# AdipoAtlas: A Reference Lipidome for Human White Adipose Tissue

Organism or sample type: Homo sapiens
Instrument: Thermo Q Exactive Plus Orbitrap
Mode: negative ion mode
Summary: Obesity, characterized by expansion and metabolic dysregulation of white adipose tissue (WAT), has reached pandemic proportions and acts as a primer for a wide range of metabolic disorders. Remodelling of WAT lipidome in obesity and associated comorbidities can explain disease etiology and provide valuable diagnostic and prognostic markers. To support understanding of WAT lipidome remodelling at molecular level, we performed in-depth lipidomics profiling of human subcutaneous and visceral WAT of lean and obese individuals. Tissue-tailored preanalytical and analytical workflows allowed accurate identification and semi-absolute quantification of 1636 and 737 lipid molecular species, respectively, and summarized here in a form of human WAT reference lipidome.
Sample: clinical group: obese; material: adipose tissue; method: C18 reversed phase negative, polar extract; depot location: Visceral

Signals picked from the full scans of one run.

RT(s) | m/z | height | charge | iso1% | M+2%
994 | 829.569 | 2.5e5 | 1 | 20 | 5
994 | 920.563 | 1.5e5 | 1 | 58 | -
994 | 816.531 | 7.7e4 | - | - | -
994 | 953.536 | 4.4e4 | - | - | -
995 | 178.978 | 2.0e5 | - | - | -
995 | 226.966 | 5.9e4 | - | - | -
995 | 740.524 | 2.2e5 | 1 | 44 | 11
995 | 887.556 | 1.4e5 | - | - | -
995 | 817.535 | 4.5e4 | - | - | -
995 | 893.587 | 3.8e4 | - | - | -
996 | 895.551 | 3.3e5 | - | - | -
996 | 962.534 | 1.4e5 | - | - | -
996 | 766.539 | 1.4e5 | - | - | -
996 | 160.976 | 4.3e4 | - | - | -
996 | 988.550 | 3.8e4 | - | - | -
997 | 121.029 | 9.5e4 | - | - | -
998 | 226.966 | 5.0e4 | - | - | -
998 | 115.920 | 9.0e4 | - | - | -
999 | 112.985 | 1.1e6 | - | - | -
999 | 794.534 | 3.9e5 | 1 | 39 | 12
999 | 590.492 | 2.3e5 | - | - | -
999 | 761.581 | 9.2e4 | 1 | 43 | -
999 | 821.553 | 7.7e4 | - | - | -
999 | 688.492 | 6.5e4 | - | - | -
999 | 617.510 | 5.7e4 | - | - | -
1000 | 112.985 | 1.2e6 | - | - | -
1000 | 461.363 | 6.5e4 | - | - | -
1000 | 820.550 | 1.4e5 | - | - | -
1000 | 878.591 | 7.2e4 | - | - | -
1001 | 592.489 | 7.6e4 | - | - | -
1002 | 121.029 | 1.0e5 | - | - | -
1003 | 696.497 | 5.9e4 | - | - | -
1003 | 239.059 | 6.0e4 | - | - | -
1004 | 112.985 | 9.1e5 | - | - | -
1004 | 668.508 | 1.7e5 | 1 | 39 | 9
1004 | 747.518 | 1.7e5 | 1 | 38 | -
1004 | 644.547 | 7.2e4 | 1 | 46 | -
1004 | 165.041 | 5.2e4 | - | - | -
1004 | 803.601 | 5.1e4 | - | - | -
1004 | 313.078 | 4.9e4 | - | - | -
1004 | 580.511 | 4.5e4 | - | - | -
1004 | 933.522 | 4.3e4 | 1 | 37 | -
1004 | 554.513 | 3.9e5 | 1 | 37 | 7
1004 | 139.007 | 2.0e5 | - | - | -
1004 | 591.495 | 1.0e5 | - | - | -
1004 | 200.642 | 5.1e4 | - | - | -
1004 | 879.594 | 4.6e4 | 1 | 27 | -
1004 | 722.513 | 4.2e4 | - | - | -
1004 | 803.524 | 4.1e4 | - | - | -
1005 | 108.935 | 9.0e4 | - | - | -
1005 | 802.593 | 5.3e4 | - | - | -
1008 | 568.494 | 6.3e5 | 1 | 37 | 7
1008 | 738.508 | 5.0e5 | 1 | 46 | 7
1008 | 764.523 | 3.6e5 | 1 | 45 | 7
1008 | 792.531 | 1.2e5 | - | - | -
1008 | 834.566 | 1.0e5 | 1 | 42 | -
1008 | 108.935 | 9.9e4 | - | - | -
1009 | 100.905 | 1.1e5 | - | - | -
1010 | 749.581 | 9.8e5 | - | - | -
1011 | 206.972 | 2.1e5 | - | - | -
1012 | 112.985 | 1.1e6 | - | - | -
1014 | 206.972 | 2.3e5 | - | - | -
1014 | 870.547 | 1.1e6 | 1 | 48 | 14
1014 | 750.584 | 4.2e5 | 1 | 24 | 5
1014 | 938.535 | 2.6e5 | 1 | 52 | 17
1014 | 742.539 | 1.3e5 | 1 | 47 | -
1014 | 897.567 | 1.1e5 | - | - | -
1014 | 817.569 | 7.4e4 | - | - | -
1014 | 932.518 | 7.2e4 | - | - | -
1014 | 793.535 | 6.5e4 | - | - | -
1014 | 854.523 | 4.5e4 | - | - | -
1014 | 819.550 | 4.1e4 | - | - | -
1014 | 1000.505 | 4.1e4 | - | - | -
1015 | 108.935 | 1.1e5 | - | - | -
1015 | 105.017 | 4.8e4 | - | - | -
1016 | 134.865 | 6.1e5 | - | - | -
1016 | 178.978 | 2.4e5 | - | - | -
1016 | 770.534 | 1.9e5 | 1 | 53 | -
1016 | 100.905 | 1.2e5 | - | - | -
1016 | 226.966 | 8.9e4 | - | - | -
1016 | 758.533 | 8.2e4 | 1 | 56 | -
1016 | 1006.522 | 7.4e4 | 1 | 48 | 20
1016 | 598.505 | 6.6e4 | - | - | -
1016 | 796.550 | 6.2e4 | - | - | -
1016 | 594.510 | 5.0e4 | - | - | -
1016 | 860.518 | 5.0e4 | 1 | 49 | -
1017 | 132.868 | 1.1e6 | - | - | -
1018 | 714.508 | 3.7e5 | 1 | 43 | -
1018 | 226.966 | 9.4e4 | - | - | -
1020 | 158.978 | 3.2e5 | - | - | -
1020 | 740.523 | 2.6e5 | 1 | 50 | -
1020 | 748.518 | 4.4e4 | - | - | -
1020 | 782.495 | 4.4e4 | - | - | -
1020 | 716.514 | 4.2e4 | - | - | -
1020 | 746.513 | 3.9e5 | - | - | -
1020 | 160.976 | 5.2e4 | - | - | -
1021 | 134.865 | 5.9e5 | - | - | -
1022 | 747.516 | 2.0e5 | - | - | -
1022 | 772.528 | 1.1e5 | - | - | -
1022 | 773.532 | 1.1e5 | - | - | -
1023 | 735.537 | 4.7e4 | - | - | -
1025 | 761.581 | 3.0e5 | 1 | 43 | 13
1025 | 808.549 | 1.5e5 | 1 | 46 | -
1025 | 734.534 | 1.2e5 | - | - | -
1025 | 100.905 | 1.1e5 | - | - | -
1026 | 132.868 | 9.0e5 | - | - | -
1026 | 865.591 | 5.5e5 | - | - | -
1026 | 867.597 | 6.8e4 | - | - | -
1026 | 627.464 | 5.3e4 | 1 | 39 | -
1028 | 764.544 | 2.8e5 | 1 | 44 | -
1028 | 927.562 | 4.4e4 | 1 | 43 | -
1028 | 796.598 | 4.1e5 | - | - | -
1028 | 566.515 | 3.6e5 | 1 | 40 | 7
1029 | 934.582 | 6.6e4 | - | - | -
1029 | 1001.566 | 3.9e4 | - | - | -
1030 | 156.012 | 7.5e4 | 1 | 10 | -
1031 | 790.560 | 3.6e5 | 1 | 49 | 9
1031 | 760.549 | 3.1e5 | 1 | 45 | -
1031 | 866.594 | 2.7e5 | - | - | -
1031 | 837.584 | 2.3e5 | - | - | -
1031 | 896.563 | 2.0e5 | - | - | -
1031 | 878.553 | 1.8e5 | - | - | -
1031 | 933.579 | 1.4e5 | - | - | -
1031 | 855.595 | 1.4e5 | - | - | -
1032 | 100.905 | 1.3e5 | - | - | -
1032 | 226.966 | 8.3e4 | - | - | -
1032 | 592.531 | 6.8e4 | 1 | 42 | -
1033 | 134.865 | 5.8e5 | - | - | -
1034 | 206.972 | 2.4e5 | - | - | -
1034 | 108.935 | 1.2e5 | - | - | -
1035 | 132.868 | 1.2e6 | - | - | -
1035 | 226.966 | 1.2e5 | - | - | -
1035 | 879.556 | 9.2e4 | - | - | -
1035 | 788.544 | 6.9e4 | 1 | 41 | -
1035 | 858.547 | 4.4e4 | - | - | -
1036 | 836.581 | 4.6e5 | - | - | -
1036 | 709.552 | 1.1e5 | - | - | -
1036 | 115.021 | 7.2e4 | - | - | -
1036 | 964.550 | 6.0e4 | - | - | -
1036 | 946.539 | 5.7e4 | 1 | 69 | -
1036 | 904.568 | 5.0e4 | 1 | 55 | -
1036 | 653.480 | 4.4e4 | 1 | 45 | -
1036 | 256.955 | 3.9e4 | - | - | -
1036 | 134.865 | 6.3e5 | - | - | -
1036 | 157.012 | 7.9e4 | - | - | -
1036 | 814.561 | 3.9e4 | - | - | -
1037 | 158.978 | 3.5e5 | - | - | -
1037 | 180.973 | 1.5e5 | - | - | -
1037 | 160.976 | 5.0e4 | - | - | -
1038 | 226.966 | 1.3e5 | - | - | -
1038 | 764.523 | 9.6e4 | 1 | 55 | -
1039 | 134.865 | 6.3e5 | - | - | -
1039 | 840.575 | 9.2e4 | 1 | 55 | -
1039 | 710.555 | 5.2e4 | - | - | -
1039 | 785.553 | 4.7e4 | - | - | -
1040 | 129.976 | 3.9e4 | - | - | -
1041 | 784.550 | 8.5e4 | - | - | -
1041 | 673.500 | 6.7e4 | - | - | -
1041 | 160.976 | 5.4e4 | - | - | -
1041 | 838.560 | 1.6e5 | - | - | -
1043 | 790.500 | 5.5e5 | 1 | 47 | 13
1043 | 115.921 | 1.6e5 | - | - | -
1043 | 672.497 | 1.6e5 | - | - | -
1043 | 858.487 | 1.4e5 | - | - | -
1043 | 817.519 | 1.1e5 | - | - | -
1043 | 839.564 | 8.8e4 | - | - | -
1043 | 690.508 | 6.7e4 | 1 | 38 | -
1043 | 926.475 | 5.0e4 | - | - | -
1043 | 736.550 | 4.4e4 | 1 | 46 | -
1043 | 263.877 | 3.8e4 | - | - | -
1043 | 121.029 | 1.0e5 | 1 | 10 | -
1043 | 751.537 | 4.7e4 | - | - | -
1043 | 852.470 | 4.2e4 | 1 | 48 | -
1044 | 139.007 | 2.3e5 | - | - | -
1045 | 134.865 | 7.4e5 | - | - | -
1045 | 816.516 | 2.2e5 | - | - | -
1045 | 158.975 | 1.9e5 | - | - | -
1045 | 725.522 | 1.1e5 | 1 | 18 | -
1045 | 859.491 | 6.5e4 | - | - | -
1047 | 838.596 | 5.1e5 | 1 | 52 | 15
1047 | 158.978 | 3.2e5 | - | - | -
1047 | 762.566 | 1.1e5 | 1 | 44 | -
1047 | 884.503 | 5.8e4 | - | - | -
1047 | 1260.024 | 5.1e4 | 1 | 80 | 43
1047 | 614.536 | 4.5e4 | 1 | 36 | -
1047 | 842.592 | 3.8e4 | - | - | -
1048 | 813.584 | 6.4e5 | 1 | 29 | 5
1048 | 854.552 | 4.0e5 | 1 | 47 | -
1048 | 922.540 | 1.3e5 | - | - | -
1048 | 100.933 | 9.9e4 | - | - | -
1048 | 774.544 | 9.2e4 | - | - | -
1048 | 775.548 | 7.8e4 | - | - | -
1048 | 881.572 | 6.7e4 | 1 | 34 | -
1048 | 906.584 | 5.1e4 | - | - | -
1048 | 537.506 | 4.7e4 | - | - | -
1049 | 572.481 | 8.3e5 | - | - | -
1049 | 574.478 | 2.6e5 | - | - | -
1049 | 599.500 | 2.0e5 | 1 | 37 | -
1049 | 880.568 | 1.4e5 | - | - | -
1049 | 536.503 | 1.2e5 | - | - | -
1049 | 608.506 | 1.2e5 | 1 | 38 | -
1049 | 626.536 | 8.1e4 | 1 | 48 | -
1049 | 651.501 | 8.0e4 | - | - | -
1049 | 923.543 | 6.6e4 | - | - | -
1049 | 574.488 | 5.2e4 | - | - | -
1050 | 226.966 | 1.0e5 | - | - | -
1050 | 160.976 | 5.2e4 | - | - | -
1051 | 115.921 | 1.6e5 | - | - | -
1051 | 575.482 | 9.2e4 | - | - | -
1051 | 582.486 | 4.7e4 | - | - | -
1051 | 573.485 | 2.6e5 | - | - | -
1051 | 816.576 | 2.5e5 | 1 | 50 | 16
1051 | 650.497 | 1.7e5 | - | - | -
1051 | 948.555 | 5.5e4 | - | - | -
1051 | 822.565 | 4.3e4 | - | - | -
1052 | 854.591 | 2.3e5 | - | - | -
1052 | 158.975 | 1.7e5 | - | - | -
1052 | 856.598 | 3.9e4 | - | - | -
1052 | 990.527 | 3.9e4 | - | - | -
1053 | 248.960 | 2.8e5 | - | - | -
1053 | 226.966 | 1.3e5 | 1 | 13 | -
1053 | 362.941 | 3.9e4 | - | - | -
1053 | 310.931 | 1.3e5 | - | - | -
1053 | 814.560 | 5.7e4 | 1 | 48 | -
1053 | 446.905 | 4.1e4 | - | - | -
1054 | 102.957 | 5.2e4 | - | - | -
1054 | 294.953 | 5.1e4 | - | - | -
1055 | 316.948 | 2.0e5 | - | - | -
1055 | 178.978 | 1.7e5 | 1 | 6 | -
1055 | 156.012 | 8.5e4 | - | - | -
1055 | 384.935 | 7.1e4 | - | - | -
1055 | 452.922 | 4.2e4 | - | - | -
1056 | 134.865 | 6.8e5 | - | - | -
1056 | 880.607 | 5.3e4 | - | - | -
1056 | 778.539 | 4.0e4 | 1 | 51 | -
1057 | 378.918 | 1.0e5 | - | - | -
1057 | 242.943 | 2.6e5 | - | - | -
1057 | 834.488 | 7.8e4 | - | - | -
1057 | 726.498 | 4.4e4 | - | - | -
1058 | 164.927 | 4.6e4 | - | - | -
1058 | 146.961 | 1.0e5 | - | - | -
1059 | 602.492 | 9.4e5 | 1 | 34 | 30
1059 | 134.865 | 6.9e5 | - | - | -
1059 | 134.865 | 4.2e5 | - | - | -
1059 | 629.511 | 1.7e5 | 1 | 38 | 10
1059 | 226.966 | 1.1e5 | - | - | -
1059 | 638.516 | 6.7e4 | 1 | 40 | -
1059 | 239.059 | 6.6e4 | - | - | -
1059 | 612.495 | 5.3e4 | - | - | -
1059 | 598.497 | 4.6e4 | - | - | -
1059 | 186.929 | 3.8e4 | - | - | -
1059 | 608.526 | 7.5e5 | 1 | 38 | 8
1059 | 724.529 | 7.4e5 | 1 | 45 | 9
1059 | 814.597 | 5.1e5 | 1 | 56 | 11
1059 | 878.591 | 4.1e5 | 1 | 57 | -
1059 | 680.508 | 2.9e5 | 1 | 38 | 9
1059 | 766.500 | 2.7e5 | 1 | 42 | 10
1059 | 742.539 | 1.2e5 | 1 | 35 | -
1059 | 615.530 | 1.2e5 | - | - | -
1059 | 568.521 | 9.8e4 | - | - | -
1059 | 656.547 | 9.6e4 | - | - | -
1059 | 792.516 | 8.1e4 | 1 | 43 | -
1059 | 882.584 | 7.1e4 | 1 | 61 | -
1059 | 946.578 | 5.9e4 | 1 | 56 | 18
1059 | 160.976 | 5.6e4 | - | - | -
1059 | 612.547 | 5.2e4 | - | - | -
1059 | 835.491 | 4.5e4 | - | - | -
1061 | 566.514 | 1.2e6 | 1 | 37 | -
1061 | 792.555 | 2.6e5 | 1 | 50 | -
1061 | 856.568 | 6.7e4 | 1 | 50 | -
1061 | 1266.034 | 4.4e4 | 1 | 84 | 54
1061 | 657.550 | 3.8e4 | 1 | 29 | -
1062 | 121.029 | 1.0e5 | - | - | -
1063 | 132.868 | 7.8e5 | - | - | -
1063 | 914.534 | 3.8e4 | - | - | -
1064 | 788.581 | 7.8e5 | 1 | 48 | 13
1064 | 766.538 | 7.7e4 | - | - | -
1064 | 843.583 | 1.3e5 | 1 | 58 | -
1065 | 777.603 | 2.7e5 | 1 | 18 | -
1065 | 737.532 | 6.4e4 | - | - | -
1067 | 715.574 | 6.0e4 | - | - | -
1067 | 156.012 | 8.5e4 | 1 | 12 | -
1068 | 112.985 | 9.3e5 | - | - | -
1069 | 100.905 | 1.2e5 | - | - | -
1070 | 872.563 | 8.6e5 | 1 | 50 | 14
1070 | 846.547 | 2.5e5 | 1 | 45 | -
1070 | 736.528 | 1.4e5 | - | - | -
1070 | 772.549 | 1.3e5 | - | - | -
1070 | 790.539 | 9.1e4 | 1 | 50 | -
1070 | 794.547 | 7.4e4 | 1 | 68 | -
1070 | 827.628 | 5.8e4 | 1 | 57 | 15
1070 | 201.146 | 4.9e4 | - | - | -
1070 | 800.581 | 4.8e4 | - | - | -
1070 | 255.233 | 4.1e4 | - | - | -
1071 | 112.985 | 9.5e5 | - | - | -
1071 | 596.526 | 6.6e4 | 1 | 42 | -
1071 | 805.618 | 4.0e4 | - | - | -
1073 | 108.935 | 1.1e5 | - | - | -
1074 | 132.868 | 8.1e5 | - | - | -
1074 | 178.978 | 1.8e5 | - | - | -
1074 | 744.555 | 1.1e5 | 1 | 58 | -
1074 | 581.526 | 7.1e4 | 1 | 37 | -
1074 | 105.017 | 6.9e4 | - | - | -
1074 | 773.553 | 5.7e4 | - | - | -
1075 | 822.565 | 2.7e5 | 1 | 49 | -
1075 | 768.555 | 1.6e5 | 1 | 41 | -
1075 | 934.533 | 6.0e4 | 1 | 59 | 19
1075 | 718.538 | 3.8e4 | 1 | 58 | -
1079 | 584.526 | 4.3e5 | 1 | 40 | 8
1079 | 801.613 | 4.0e5 | 1 | 51 | 15
1079 | 725.532 | 1.7e5 | - | - | -
1079 | 940.550 | 1.2e5 | 1 | 49 | 14
1079 | 775.549 | 6.4e4 | 1 | 47 | -
1079 | 840.612 | 3.9e4 | - | - | -
1079 | 134.866 | 4.6e5 | - | - | -
1079 | 924.585 | 4.7e4 | - | - | -
1081 | 226.966 | 4.5e4 | - | - | -
1081 | 726.535 | 4.2e4 | - | - | -
1081 | 690.507 | 4.1e4 | 1 | 51 | -
1082 | 716.523 | 7.3e5 | 1 | 42 | -
1082 | 742.539 | 4.2e5 | 1 | 48 | -
1082 | 922.579 | 2.8e5 | 1 | 52 | -
1082 | 880.607 | 1.6e5 | 1 | 56 | 18
1082 | 108.935 | 1.3e5 | - | - | -
1082 | 990.566 | 6.3e4 | - | - | -
1083 | 784.511 | 6.2e4 | 1 | 45 | -
1084 | 115.921 | 8.6e4 | - | - | -
1084 | 178.978 | 1.7e5 | 1 | 5 | -
1084 | 718.529 | 6.9e4 | - | - | -
1085 | 132.868 | 9.5e5 | - | - | -
1085 | 736.528 | 1.8e5 | 1 | 45 | 12
1085 | 712.528 | 6.5e4 | - | - | -
1085 | 853.644 | 5.2e4 | - | - | -
1085 | 788.544 | 4.1e4 | 1 | 39 | -
1085 | 810.527 | 3.9e4 | - | - | -
1085 | 857.610 | 1.1e5 | 1 | 28 | -
1085 | 160.976 | 4.7e4 | - | - | -
1086 | 132.868 | 8.9e5 | - | - | -
1087 | 768.544 | 1.4e5 | - | - | -
1088 | 178.978 | 1.5e5 | - | - | -
1088 | 834.526 | 1.1e5 | 1 | 54 | -
1089 | 146.961 | 9.7e4 | - | - | -
1089 | 767.542 | 6.3e5 | - | - | -
1092 | 139.007 | 2.1e5 | - | - | -
1092 | 798.565 | 1.2e5 | 1 | 46 | -
1092 | 100.905 | 1.1e5 | - | - | -
1092 | 820.563 | 1.1e5 | 1 | 56 | -
1092 | 628.552 | 1.0e5 | 1 | 48 | 10
1092 | 960.549 | 6.8e4 | 1 | 61 | 20
1092 | 596.526 | 1.7e5 | 1 | 38 | 8
1092 | 792.576 | 1.3e5 | 1 | 47 | -
1092 | 882.553 | 3.9e4 | - | - | -
1093 | 206.972 | 2.0e5 | - | - | -
1093 | 160.976 | 4.8e4 | - | - | -
1095 | 132.868 | 9.3e5 | - | - | -
1095 | 966.566 | 2.6e5 | - | - | -
1095 | 830.550 | 5.6e4 | - | - | -
1095 | 898.579 | 9.9e5 | 1 | 50 | 15
1095 | 178.978 | 2.1e5 | - | - | -
1096 | 134.865 | 5.5e5 | - | - | -
1099 | 967.569 | 1.5e5 | 1 | 30 | -
1099 | 226.966 | 1.3e5 | - | - | -
1099 | 770.570 | 6.5e4 | 1 | 58 | -
1099 | 712.528 | 9.7e4 | - | - | -
1099 | 752.550 | 7.4e4 | - | - | -
1100 | 160.976 | 6.2e4 | - | - | -
1102 | 742.539 | 9.2e5 | 1 | 41 | 10
1102 | 750.544 | 5.1e5 | 1 | 50 | -
1102 | 777.613 | 1.9e5 | 1 | 47 | 11
1102 | 818.532 | 5.8e4 | 1 | 61 | -
1102 | 888.550 | 4.5e4 | 1 | 60 | -
1102 | 1028.536 | 4.4e4 | 1 | 57 | -
1102 | 713.532 | 4.2e4 | - | - | -
1102 | 878.514 | 3.9e4 | 1 | 45 | -
1102 | 842.531 | 3.9e4 | - | - | -
1102 | 774.544 | 3.3e5 | 1 | 48 | 8
1102 | 134.866 | 2.7e5 | - | - | -
1102 | 810.527 | 1.1e5 | 1 | 39 | 14
1102 | 1034.553 | 8.9e4 | 1 | 54 | -
1104 | 134.865 | 1.0e6 | - | - | -
1104 | 622.541 | 7.8e4 | - | - | -
1104 | 654.500 | 7.2e4 | - | - | -
1105 | 568.531 | 1.9e5 | 1 | 41 | -
1105 | 656.499 | 1.3e5 | - | - | -
1105 | 629.480 | 1.0e5 | 1 | 36 | -
1105 | 840.612 | 4.1e4 | - | - | -
1105 | 100.905 | 1.5e5 | - | - | -
1107 | 226.966 | 2.5e5 | - | - | -
1108 | 134.865 | 9.8e5 | - | - | -
1108 | 655.496 | 3.2e5 | - | - | -
1108 | 816.576 | 1.0e5 | 1 | 49 | -
1108 | 160.976 | 8.5e4 | - | - | -
1108 | 239.060 | 7.7e4 | - | - | -
1108 | 620.562 | 5.4e4 | 1 | 36 | -
1109 | 313.078 | 4.5e4 | - | - | -
1111 | 158.978 | 5.5e5 | - | - | -
1111 | 584.518 | 5.9e4 | 1 | 38 | -
1111 | 880.607 | 3.9e4 | - | - | -
1111 | 594.547 | 7.2e5 | 1 | 39 | 8
1111 | 790.587 | 1.6e5 | 1 | 19 | -
